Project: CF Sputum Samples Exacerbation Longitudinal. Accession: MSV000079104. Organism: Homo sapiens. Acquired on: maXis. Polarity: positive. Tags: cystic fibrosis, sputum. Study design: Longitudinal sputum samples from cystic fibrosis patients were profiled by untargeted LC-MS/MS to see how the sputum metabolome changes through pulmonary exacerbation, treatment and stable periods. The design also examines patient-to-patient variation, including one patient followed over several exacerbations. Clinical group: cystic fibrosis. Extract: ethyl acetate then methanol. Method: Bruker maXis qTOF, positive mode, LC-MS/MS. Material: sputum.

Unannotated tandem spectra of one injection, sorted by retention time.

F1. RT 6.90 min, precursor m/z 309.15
Product m/z|Abundance
138.53|999
148.53|695
187.98|637
242.92|601
292.02|550
158.50|500
243.93|500
262.93|485
214.86|478
250.93|449

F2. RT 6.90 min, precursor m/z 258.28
Product m/z|Abundance
236.95|999
234.94|512
200.93|377
218.94|326
252.95|326
128.46|288
140.92|284
254.97|275
152.96|271
199.42|271

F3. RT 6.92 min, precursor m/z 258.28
Product m/z|Abundance
234.94|999
254.96|648
216.93|577
200.93|565
236.95|553
235.94|505
252.95|458
218.94|434
193.44|422
198.92|392

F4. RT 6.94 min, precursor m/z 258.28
Product m/z|Abundance
236.95|999
198.92|635
254.97|528
200.93|511
191.94|346
172.96|302
218.94|302
216.93|284
116.93|253
173.93|249

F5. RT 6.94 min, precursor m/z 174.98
Product m/z|Abundance
138.95|999
143.49|800
172.97|472
145.95|434
134.94|385
152.95|366
158.10|366
140.97|360
136.94|354
174.97|354

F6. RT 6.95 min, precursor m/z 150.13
Product m/z|Abundance
135.11|999
134.10|392
120.08|196
150.13|156
136.11|143
118.07|34
115.05|33

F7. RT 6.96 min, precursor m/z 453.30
Product m/z|Abundance
453.30|999
301.15|424
328.89|400
385.18|400
414.27|361
372.90|356
391.22|307
411.15|292
370.90|273
333.03|268

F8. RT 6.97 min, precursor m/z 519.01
Product m/z|Abundance
517.38|999
302.47|752
498.48|592
339.49|583
519.34|583
395.49|575
355.05|557
323.13|530
451.49|530
507.50|513

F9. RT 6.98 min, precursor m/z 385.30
Product m/z|Abundance
385.30|999
355.87|151
201.60|129
282.89|125
298.39|125
302.88|119
306.91|115
309.18|115
292.89|113
273.09|109

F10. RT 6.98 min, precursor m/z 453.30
Product m/z|Abundance
453.30|999
356.66|339
413.34|339
396.28|308
140.97|303
405.78|285
174.11|277
447.84|277
345.87|263
350.86|263

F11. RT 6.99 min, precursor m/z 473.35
Product m/z|Abundance
473.35|999
457.92|241
200.06|238
302.86|238
316.99|238
318.90|234
270.92|230
448.32|223
162.00|219
398.36|219

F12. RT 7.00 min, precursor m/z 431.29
Product m/z|Abundance
429.32|999
311.30|396
431.28|363
312.30|212
431.40|189
428.79|152
237.91|116
330.94|108
359.40|103
124.06|101
